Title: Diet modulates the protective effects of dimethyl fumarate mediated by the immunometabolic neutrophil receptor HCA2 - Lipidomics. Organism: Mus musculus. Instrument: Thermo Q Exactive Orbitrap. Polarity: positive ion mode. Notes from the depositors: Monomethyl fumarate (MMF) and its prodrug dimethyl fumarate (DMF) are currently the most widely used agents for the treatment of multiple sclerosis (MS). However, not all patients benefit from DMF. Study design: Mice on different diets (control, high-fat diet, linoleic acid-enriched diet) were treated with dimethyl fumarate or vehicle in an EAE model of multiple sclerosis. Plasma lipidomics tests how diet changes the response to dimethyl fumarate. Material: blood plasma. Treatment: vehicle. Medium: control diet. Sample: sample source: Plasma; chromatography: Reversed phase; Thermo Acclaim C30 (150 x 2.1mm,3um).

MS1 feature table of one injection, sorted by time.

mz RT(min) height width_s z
1031.951 21.62 7.8e6 8 -
1951.785 21.62 5.6e6 17 1
923.803 21.62 4.9e6 14 -
836.806 21.62 3.6e6 17 -
893.794 21.62 3.5e6 11 1
537.524 21.62 3.3e6 28 -
949.818 21.62 3.1e6 11 -
856.812 21.62 2.7e6 14 1
1033.958 21.62 2.3e6 11 -
1032.895 21.62 2.1e6 17 1
663.454 21.62 1.0e6 78 -
914.854 21.67 1.1e7 14 1
1308.160 21.67 9.1e6 11 1
867.778 21.67 7.6e6 11 1
633.582 21.67 6.2e6 11 1
1958.750 21.67 6.1e6 11 -
654.619 21.67 5.7e6 11 1
938.856 21.67 5.5e6 14 1
744.665 21.67 5.3e6 11 -
1008.897 21.67 5.2e6 17 1
964.872 21.67 4.9e6 11 1
919.809 21.67 3.9e6 11 -
1986.778 21.67 3.6e6 11 -
975.835 21.67 2.6e6 14 -
1927.782 21.67 2.6e6 11 -
1946.743 21.67 2.5e6 19 -
897.829 21.67 2.5e6 11 1
994.880 21.67 2.0e6 28 1
1286.174 21.67 1.7e6 11 -
381.351 21.67 9.5e5 14 -
663.608 21.67 8.0e5 17 -
963.835 21.72 1.2e7 11 1
607.566 21.72 1.1e7 11 1
1348.186 21.72 1.0e7 11 1
1129.011 21.72 9.1e6 11 1
1155.026 21.72 8.7e6 11 1
1279.203 21.72 7.3e6 25 1
1010.910 21.72 4.1e6 20 1
996.893 21.72 3.7e6 14 1
635.596 21.72 2.8e6 11 -
1045.965 21.72 2.7e6 17 -
659.598 21.72 2.7e6 17 1
661.613 21.72 1.5e6 9 -
615.571 21.72 1.2e6 31 -
1081.961 21.72 9.9e5 11 -
551.539 21.72 8.0e5 19 -
989.850 21.76 6.3e6 14 1
940.869 21.76 5.6e6 17 1
1181.044 21.76 3.8e6 14 1
945.822 21.76 1.9e6 14 -
1034.909 21.76 1.6e6 17 1
1312.266 21.81 6.0e6 9 -
832.812 21.81 4.7e6 11 1
858.828 21.81 3.5e6 11 1
1968.820 21.81 2.7e6 11 -
864.837 21.86 8.4e6 14 1
591.571 21.86 7.2e6 11 1
651.607 21.86 5.3e6 20 1
287.273 21.86 4.7e6 14 -
257.226 21.86 3.3e6 14 -
259.242 21.86 2.6e6 11 -
313.288 21.86 2.5e6 11 -
977.848 21.86 2.4e6 17 1
899.843 21.86 2.3e6 11 -
370.378 21.86 2.0e6 11 -
1995.840 21.86 1.4e6 20 -
664.458 21.86 5.1e5 43 -
1299.256 21.90 9.4e6 11 -
617.586 21.90 9.3e6 14 1
737.695 21.90 4.4e6 11 1
873.775 21.90 4.1e6 11 -
951.834 21.90 3.3e6 17 -
921.824 21.90 3.0e6 14 -
839.825 21.90 2.8e6 8 -
896.770 21.90 2.7e6 11 -
869.790 21.90 2.0e6 22 -
1942.804 21.90 1.9e6 25 -
299.273 21.90 1.4e6 11 -
846.756 21.90 1.2e6 28 -
993.939 21.95 8.5e6 11 1
1341.295 21.95 7.3e6 14 1
1929.796 21.95 6.7e6 11 1
895.809 21.95 6.2e6 11 1
647.574 21.95 6.2e6 14 1
942.885 21.95 4.8e6 26 1
998.912 21.95 4.7e6 17 1
939.835 21.95 4.6e6 14 1
1183.057 21.95 3.0e6 14 1
966.887 21.95 2.8e6 28 1
846.827 21.95 2.7e6 11 1
1105.009 21.95 2.0e6 8 1
1132.030 21.95 2.0e6 14 -
872.841 21.95 1.4e6 11 -
992.901 21.95 1.4e6 17 -
1916.792 21.95 1.3e6 19 -
968.847 21.95 9.5e5 11 -
1997.853 21.95 8.9e5 14 -
682.649 22.00 9.7e6 11 1
1905.804 22.00 8.4e6 8 1
1936.767 22.00 6.7e6 8 1
